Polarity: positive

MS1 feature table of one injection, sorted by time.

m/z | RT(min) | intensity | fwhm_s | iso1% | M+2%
426.403 | 14.55 | 4.3e1 | 3 | - | -
462.408 | 14.55 | 3.7e1 | 3 | - | -
485.388 | 14.55 | 3.4e1 | 3 | - | -
482.418 | 14.56 | 9.0e1 | 3 | - | -
466.433 | 14.56 | 7.7e1 | 4 | - | -
366.325 | 14.56 | 5.7e1 | 7 | - | -
492.458 | 14.56 | 4.4e1 | 3 | - | -
165.988 | 14.56 | 4.1e1 | 38 | - | -
790.584 | 14.56 | 4.1e1 | 13 | - | -
394.349 | 14.56 | 3.7e1 | 13 | - | -
377.326 | 14.56 | 3.2e1 | 14 | - | -
174.955 | 14.57 | 3.4e1 | 7 | - | -
478.435 | 14.58 | 7.1e1 | 12 | - | -
436.386 | 14.58 | 4.4e1 | 5 | - | -
562.533 | 14.58 | 3.4e1 | 3 | - | -
149.023 | 14.58 | 3.3e1 | 9 | - | -
115.966 | 14.59 | 5.1e1 | 83 | - | -
529.440 | 14.59 | 5.0e1 | 10 | - | -
494.816 | 14.59 | 3.0e1 | 9 | - | -
584.481 | 14.60 | 4.3e1 | 6 | - | -
183.967 | 14.60 | 3.4e1 | 11 | - | -
502.439 | 14.60 | 3.2e1 | 5 | - | -
477.417 | 14.60 | 3.1e1 | 4 | - | -
526.438 | 14.60 | 9.7e1 | 3 | - | -
367.190 | 14.60 | 4.1e1 | 6 | - | -
475.409 | 14.61 | 5.2e1 | 7 | - | -
174.960 | 14.61 | 4.5e1 | 25 | - | -
145.957 | 14.61 | 3.9e1 | 21 | - | -
530.467 | 14.61 | 3.8e1 | 3 | - | -
659.518 | 14.61 | 3.6e1 | 8 | - | -
379.310 | 14.61 | 3.2e1 | 3 | - | -
480.451 | 14.62 | 6.3e1 | 14 | - | -
465.400 | 14.62 | 5.8e1 | 6 | - | -
475.417 | 14.62 | 4.5e1 | 8 | - | -
423.357 | 14.62 | 4.4e1 | 4 | - | -
144.984 | 14.63 | 4.6e1 | 28 | - | -
578.553 | 14.63 | 3.1e1 | 3 | - | -
408.362 | 14.64 | 5.4e1 | 14 | - | -
616.470 | 14.64 | 3.9e1 | 7 | - | -
454.370 | 14.65 | 5.3e1 | 11 | - | -
335.278 | 14.65 | 4.6e1 | 4 | - | -
424.378 | 14.65 | 6.6e1 | 9 | - | -
491.435 | 14.65 | 3.2e1 | 6 | - | -
396.336 | 14.66 | 4.5e1 | 5 | - | -
548.508 | 14.66 | 3.5e1 | 4 | - | -
498.410 | 14.67 | 6.1e1 | 7 | - | -
422.373 | 14.67 | 3.9e1 | 9 | - | -
536.517 | 14.67 | 3.3e1 | 5 | - | -
452.411 | 14.68 | 1.0e2 | 16 | - | -
438.395 | 14.68 | 9.9e1 | 21 | 42 | -
440.419 | 14.68 | 7.1e1 | 5 | - | -
241.886 | 14.68 | 6.5e1 | 4 | - | -
142.992 | 14.68 | 3.8e1 | 26 | - | -
520.472 | 14.68 | 3.8e1 | 3 | - | -
145.953 | 14.68 | 3.8e1 | 4 | - | -
443.339 | 14.68 | 3.6e1 | 4 | - | -
580.581 | 14.68 | 3.5e1 | 4 | - | -
186.978 | 14.69 | 1.0e2 | 8 | - | -
440.367 | 14.69 | 9.0e1 | 4 | - | -
540.447 | 14.69 | 5.0e1 | 2 | - | -
436.385 | 14.69 | 3.8e1 | 3 | - | -
442.435 | 14.69 | 3.3e1 | 3 | - | -
428.422 | 14.69 | 3.3e1 | 8 | - | -
141.959 | 14.70 | 9.7e1 | 10 | - | -
484.386 | 14.70 | 9.6e1 | 28 | - | -
465.407 | 14.70 | 5.0e1 | 4 | - | -
566.571 | 14.70 | 3.8e1 | 10 | - | -
223.988 | 14.71 | 1.0e2 | 6 | - | -
562.524 | 14.71 | 3.6e1 | 8 | - | -
564.543 | 14.71 | 3.4e1 | 2 | - | -
470.471 | 14.71 | 3.0e1 | 5 | - | -
476.423 | 14.73 | 6.3e1 | 6 | - | -
156.991 | 14.73 | 3.8e1 | 21 | - | -
445.332 | 14.74 | 4.1e1 | 3 | - | -
456.456 | 14.74 | 3.5e1 | 3 | - | -
526.434 | 14.75 | 1.0e2 | 16 | - | -
143.962 | 14.75 | 8.5e1 | 79 | - | -
256.263 | 14.75 | 6.2e1 | 16 | - | -
530.458 | 14.75 | 5.6e1 | 5 | - | -
590.563 | 14.75 | 4.1e1 | 16 | - | -
469.313 | 14.75 | 3.5e1 | 4 | - | -
488.426 | 14.75 | 3.4e1 | 10 | - | -
485.386 | 14.75 | 3.2e1 | 5 | - | -
440.359 | 14.76 | 7.3e1 | 8 | - | -
572.448 | 14.76 | 6.3e1 | 27 | - | -
115.965 | 14.76 | 3.7e1 | 10 | - | -
493.458 | 14.76 | 3.4e1 | 6 | - | -
534.501 | 14.76 | 3.3e1 | 5 | - | -
434.374 | 14.76 | 3.2e1 | 8 | - | -
532.484 | 14.76 | 3.0e1 | 7 | - | -
313.904 | 14.76 | 3.6e1 | 6 | - | -
409.357 | 14.77 | 3.1e1 | 13 | - | -
550.521 | 14.78 | 4.0e1 | 5 | - | -
578.566 | 14.78 | 3.7e1 | 8 | - | -
522.504 | 14.78 | 3.5e1 | 7 | - | -
512.411 | 14.79 | 6.0e1 | 5 | - | -
659.511 | 14.79 | 3.6e1 | 3 | 51 | -
463.402 | 14.79 | 3.2e1 | 6 | - | -
540.441 | 14.80 | 4.5e1 | 6 | - | -
427.385 | 14.80 | 3.6e1 | 4 | - | -
